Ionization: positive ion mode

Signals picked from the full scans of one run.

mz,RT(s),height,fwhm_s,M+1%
112.954,433,1.7e1,8,-
498.143,433,1.0e1,4,-
117.957,433,1.0e1,7,-
497.129,433,3.1e1,5,-
110.015,434,2.3e1,28,-
115.964,435,2.4e1,11,-
139.986,436,1.8e1,3,-
100.509,436,1.7e1,5,-
143.957,437,2.0e1,5,-
145.931,438,2.7e1,9,-
528.160,438,2.7e1,5,-
113.014,439,1.0e1,3,-
114.973,439,1.2e1,7,-
112.954,440,1.6e1,6,-
111.519,440,1.1e1,10,-
258.886,442,1.7e1,2,-
184.972,442,1.4e1,5,-
115.963,445,2.2e1,7,-
111.979,445,2.1e1,7,-
143.955,445,1.4e1,3,-
154.991,446,1.3e1,7,-
157.085,446,8.1e0,5,-
110.014,447,2.4e1,5,-
149.954,447,1.0e1,5,-
101.072,447,8.9e0,3,-
139.984,449,1.5e1,4,-
130.007,449,1.1e1,8,-
169.975,450,1.9e1,8,-
157.997,450,1.5e1,12,-
113.012,450,1.0e1,7,-
238.061,451,3.3e1,5,-
251.122,451,2.2e1,4,-
238.067,452,3.9e1,5,-
111.515,452,1.4e1,4,-
117.935,452,1.3e1,4,-
165.125,452,6.2e1,5,-
211.136,452,2.2e1,4,-
140.997,452,9.1e0,3,-
159.961,453,1.6e1,7,-
112.957,453,1.6e1,4,-
115.967,455,1.7e1,6,-
135.114,455,1.7e1,4,-
325.088,455,1.0e1,6,-
387.165,456,4.5e1,3,-
159.118,456,1.9e1,6,-
130.003,456,9.1e0,3,-
313.231,456,8.1e0,3,-
307.082,456,6.7e1,6,-
301.238,456,2.4e1,4,-
426.168,456,2.1e1,4,-
149.949,457,9.1e0,7,-
241.882,458,1.9e1,7,-
100.507,458,1.7e1,8,-
171.990,458,1.5e1,9,-
186.953,459,5.3e1,4,-
139.991,459,1.9e1,4,-
111.981,460,2.7e1,3,-
142.973,460,1.1e1,5,-
114.971,460,1.6e1,7,-
117.954,460,1.3e1,3,-
141.958,461,4.5e1,9,-
115.960,461,1.6e1,4,-
277.080,461,1.6e1,3,-
483.237,462,4.7e1,5,-
237.146,462,4.4e1,4,-
135.117,462,2.2e1,4,-
119.085,462,1.7e1,5,-
133.100,462,1.6e1,5,-
137.131,462,2.0e1,3,-
121.105,462,8.1e0,5,-
110.019,463,1.9e1,4,-
112.949,463,1.3e1,8,-
139.984,463,1.6e1,5,-
145.926,465,1.8e1,15,-
171.985,465,1.4e1,4,-
142.969,466,8.1e0,4,-
303.883,467,1.1e1,5,-
141.959,467,4.7e1,7,-
169.975,467,2.0e1,6,-
139.990,468,1.7e1,9,-
111.517,468,1.5e1,11,-
115.965,469,1.9e1,7,-
199.982,470,8.1e0,6,-
145.922,470,1.5e1,4,-
114.968,471,1.6e1,8,-
182.976,472,1.1e1,5,-
100.010,473,1.0e1,10,-
140.954,473,8.3e0,5,-
154.992,475,2.0e1,3,-
156.964,476,1.2e1,6,-
607.302,477,4.8e1,6,-
301.249,477,3.8e1,5,-
110.014,477,2.8e1,21,-
115.961,477,1.9e1,8,-
111.516,477,1.6e1,6,-
157.083,477,8.6e0,4,-
257.222,477,1.9e1,4,-
513.263,477,1.3e1,6,-
640.248,477,1.2e1,3,-
140.991,477,9.1e0,3,-
130.967,478,6.2e1,6,-
550.315,478,3.6e1,4,-
111.521,478,1.5e1,4,-
117.961,478,1.0e1,10,-
114.967,479,1.3e1,5,-
129.950,479,8.1e0,5,-
637.222,479,8.1e0,5,-
140.997,479,8.8e0,3,-
112.013,480,4.4e1,63,-
171.989,480,1.5e1,8,-
159.960,480,1.5e1,4,-
143.954,480,1.3e1,5,-
184.985,480,1.2e1,6,-
485.283,480,9.1e0,4,-
141.957,481,4.5e1,30,-
182.975,481,1.2e1,5,-
186.956,482,6.0e1,23,-
111.982,482,3.1e1,4,-
112.958,483,2.6e1,6,-
158.004,483,1.6e1,5,-
258.881,483,1.2e1,4,-
100.007,483,9.1e0,8,-
149.950,483,8.1e0,4,-
111.978,484,2.2e1,4,-
113.011,485,9.1e0,2,-
186.954,487,5.9e1,5,-
159.962,487,1.7e1,4,-
139.985,488,2.2e1,4,-
113.011,488,1.2e1,3,-
114.968,489,1.3e1,3,-
110.017,491,2.4e1,16,-
172.971,491,8.9e0,7,-
115.961,492,1.9e1,8,-
140.993,493,9.1e0,6,-
126.961,493,9.1e0,4,-
186.955,495,5.9e1,10,-
241.882,495,1.9e1,4,-
169.970,495,1.4e1,4,-
114.966,498,1.2e1,4,-
130.965,498,6.6e1,8,-
250.171,499,1.1e1,3,-
139.988,500,2.0e1,4,-
130.006,500,1.2e1,10,-
112.518,500,8.3e0,4,-
115.964,501,2.3e1,7,-
100.504,501,1.9e1,11,-
117.961,502,1.1e1,9,-
111.982,502,3.0e1,10,-
241.884,502,2.1e1,7,-
169.976,503,2.3e1,25,-
113.014,504,1.1e1,5,-
171.993,505,1.6e1,7,-
303.885,505,1.1e1,4,-
130.001,505,9.1e0,6,-
172.975,506,9.1e0,4,-
143.955,506,1.9e1,9,-
156.970,506,1.8e1,4,-
275.887,507,9.1e0,5,-
140.993,507,1.1e1,3,-
115.965,508,1.8e1,2,-
141.956,509,5.5e1,12,-
176.966,510,8.1e0,4,-
145.929,510,1.8e1,8,-
100.506,511,2.7e1,49,-
112.515,512,8.9e0,14,-
156.973,513,1.6e1,6,-
497.286,513,1.0e1,5,-
111.518,513,1.7e1,12,-
171.987,514,2.1e1,3,-
113.012,514,1.0e1,6,-
158.003,515,1.6e1,5,-
113.017,515,1.2e1,5,-
143.960,516,2.0e1,10,-
115.962,517,2.1e1,5,-
117.959,517,8.3e0,4,-
112.958,517,2.1e1,6,-
111.516,518,1.4e1,6,-
140.994,518,1.4e1,6,-
265.098,521,1.8e1,5,-
141.956,522,4.7e1,5,-
117.931,522,1.1e1,4,-
154.992,523,1.0e1,4,-
125.971,523,8.7e0,5,-
157.082,524,1.0e1,5,-
111.518,524,1.3e1,4,-
145.928,525,1.8e1,6,-
186.953,525,5.4e1,4,-
159.960,525,1.6e1,6,-
184.976,525,1.5e1,5,-
140.995,525,1.1e1,7,-
100.509,526,2.7e1,12,-
139.988,526,2.3e1,5,-
112.519,526,9.1e0,8,-
158.001,528,1.7e1,8,-
154.989,528,1.5e1,5,-
143.957,528,2.4e1,9,-
159.966,528,1.9e1,5,-
101.067,529,9.1e0,2,-
156.964,530,1.1e1,5,-
110.017,531,3.0e1,41,-
241.887,531,2.4e1,4,-
112.514,531,1.1e1,10,-
184.982,533,2.1e1,7,-
113.015,533,1.3e1,4,-
140.991,534,1.3e1,6,-
139.984,534,2.3e1,7,-
156.974,534,1.5e1,3,-
169.976,535,2.3e1,23,-
157.998,535,1.4e1,12,-
114.968,535,1.7e1,4,-
236.939,536,9.1e0,7,-
165.985,537,8.1e0,3,-
100.009,537,1.1e1,7,-
128.950,538,6.7e1,64,-
141.957,538,4.9e1,9,-
100.507,538,2.7e1,25,-
113.009,538,1.0e1,3,-
184.975,539,1.9e1,4,-
115.962,539,2.9e1,20,-
143.953,540,2.0e1,4,-
156.969,540,1.5e1,6,-
145.923,540,1.4e1,4,-
101.072,541,8.1e0,8,-
303.883,542,1.1e1,4,-
110.016,542,3.2e1,11,-
100.012,543,1.1e1,5,-
113.013,544,1.1e1,8,-
241.884,545,1.9e1,11,-
239.890,545,9.1e0,2,-
149.022,545,9.1e0,4,-
156.965,545,1.9e1,5,-
466.213,546,3.9e1,6,-
410.173,546,4.9e1,6,-
404.206,546,4.3e1,5,-
489.092,546,1.2e1,4,-
105.068,547,5.5e1,9,9
267.119,547,3.9e1,6,-
486.089,547,3.0e1,4,-
154.984,547,1.8e1,7,-
147.062,547,1.1e1,8,-
268.118,547,9.1e0,3,-
795.309,548,1.5e1,2,-
159.961,548,1.3e1,4,-
112.511,548,1.0e1,2,-
184.978,549,1.8e1,10,-
117.958,550,1.2e1,9,-
101.068,551,1.1e1,9,-
113.017,551,9.1e0,10,-
115.963,552,2.6e1,11,-
404.199,552,1.9e1,3,-
154.989,552,1.5e1,5,-
258.891,552,1.4e1,5,-
303.880,552,9.1e0,5,-
143.067,552,9.1e0,2,-
157.080,553,1.4e1,4,-
139.985,554,2.6e1,19,-
141.956,554,4.5e1,17,-
157.999,554,1.5e1,8,-
172.976,555,9.1e0,9,-
110.015,557,3.3e1,12,-
241.882,557,2.0e1,6,-
114.967,557,1.3e1,9,-
182.981,557,1.3e1,4,-
112.014,557,5.8e1,85,-
157.997,558,1.3e1,5,-
115.962,559,2.1e1,5,-
145.929,559,2.0e1,7,-
100.507,559,2.7e1,25,-
130.968,560,4.4e1,5,-
143.959,560,2.3e1,10,-
139.987,560,2.5e1,15,-
199.982,560,1.1e1,3,-
169.973,561,2.1e1,6,-
113.012,561,1.7e1,5,-
157.082,561,1.4e1,9,-
145.925,562,1.9e1,9,-
112.517,562,1.3e1,13,-
117.958,562,1.2e1,6,-
184.984,563,1.9e1,5,-
114.972,564,1.3e1,3,-
165.980,565,9.1e0,3,-
241.883,566,2.2e1,4,-
112.956,567,2.1e1,4,-
100.508,568,3.2e1,8,-
114.967,568,1.3e1,10,-
102.032,568,9.1e0,3,-
112.962,569,1.8e1,3,-
258.888,569,1.4e1,7,-
113.017,569,1.0e1,4,-
112.514,570,1.1e1,6,-
154.992,571,1.4e1,4,-
114.972,571,1.6e1,5,-
130.967,572,5.1e1,7,-
115.963,572,2.8e1,11,-
157.997,572,1.6e1,11,-
143.955,573,1.9e1,6,-
110.016,574,3.5e1,19,-
159.963,574,1.5e1,15,-
141.959,575,6.3e1,14,-
112.515,575,1.1e1,6,-
186.955,576,6.8e1,10,-
184.980,576,1.5e1,4,-
241.883,577,3.3e1,5,-
143.958,577,2.6e1,5,-
243.870,578,9.9e0,4,-
141.958,579,4.3e1,5,-
139.984,579,2.6e1,16,-
145.927,579,1.8e1,6,-
100.009,580,9.1e0,6,-
241.878,581,2.2e1,5,-
112.955,581,2.2e1,6,-
130.966,581,5.2e1,13,-
258.889,583,1.3e1,5,-
140.955,583,9.4e0,8,-
100.507,583,3.8e1,55,-
112.954,583,1.4e1,3,-
110.518,583,1.0e1,3,-
111.982,587,2.2e1,3,-
158.000,587,2.0e1,4,-
141.958,587,4.8e1,7,-
143.958,588,2.2e1,6,-
157.080,589,1.2e1,7,-
145.921,589,1.2e1,3,-
130.007,589,9.1e0,3,-
241.883,590,3.1e1,9,-
110.017,591,3.0e1,14,-
111.982,591,2.6e1,4,-
100.011,591,1.0e1,5,-
139.986,592,3.0e1,11,-
184.983,593,2.2e1,6,-
111.978,593,2.2e1,4,-
130.964,593,4.2e1,15,-
157.999,594,1.0e1,3,-
112.954,594,1.1e1,4,-
183.077,594,1.1e1,7,-
141.962,595,5.5e1,5,-
111.986,597,1.8e1,5,-
141.957,599,4.7e1,5,-
130.968,599,4.5e1,6,-
112.960,599,2.1e1,8,-
113.015,599,1.2e1,6,-
111.517,599,1.9e1,20,-
158.002,600,1.9e1,5,-
110.019,600,2.8e1,5,-
140.990,601,1.5e1,4,-
204.956,601,8.1e0,3,-
117.959,602,1.7e1,7,-
111.520,602,1.5e1,7,-
143.959,602,2.4e1,11,-
243.885,602,1.6e1,4,-
159.958,602,1.3e1,2,-
141.960,603,4.0e1,3,-
139.988,603,2.7e1,8,-
115.964,603,2.0e1,10,-
140.956,603,9.1e0,4,-
101.012,603,8.1e0,6,-
446.243,603,2.1e1,8,-
101.507,603,8.4e0,6,-
258.886,604,1.2e1,5,-
112.517,604,1.2e1,6,-
415.213,604,3.0e1,6,-
113.013,605,1.8e1,3,-
154.985,605,1.6e1,6,-
130.966,606,4.8e1,60,-
110.016,606,3.6e1,15,-
165.983,607,1.3e1,6,-
258.880,608,1.8e1,5,-
169.974,608,1.4e1,5,-
182.984,608,1.2e1,6,-
112.514,608,1.2e1,6,-
186.955,609,5.5e1,4,-
111.983,610,2.5e1,3,-
143.958,612,2.8e1,4,-
139.988,613,3.1e1,4,-
100.008,613,1.3e1,3,-
186.958,613,5.1e1,8,-
112.513,613,1.2e1,5,-
111.520,614,2.1e1,10,-
241.886,614,2.0e1,3,-
135.111,615,1.6e1,5,-
191.179,615,1.5e1,8,-
112.013,616,6.4e1,3,-
169.977,616,2.2e1,16,-
141.959,616,5.3e1,14,-
110.015,616,3.1e1,18,-
100.014,616,9.9e0,5,-
186.953,617,5.1e1,4,-
117.959,617,1.0e1,3,-
699.355,617,3.8e1,7,-
143.954,617,2.5e1,4,-
154.985,617,1.5e1,3,-
382.267,618,1.8e1,3,-
191.179,619,1.5e1,8,-
140.995,619,1.9e1,8,-
158.000,619,1.5e1,3,-
390.316,620,3.5e1,4,-
159.963,620,1.7e1,4,-
101.065,620,1.1e1,6,-
135.110,620,1.0e1,7,-
184.978,621,2.1e1,6,-
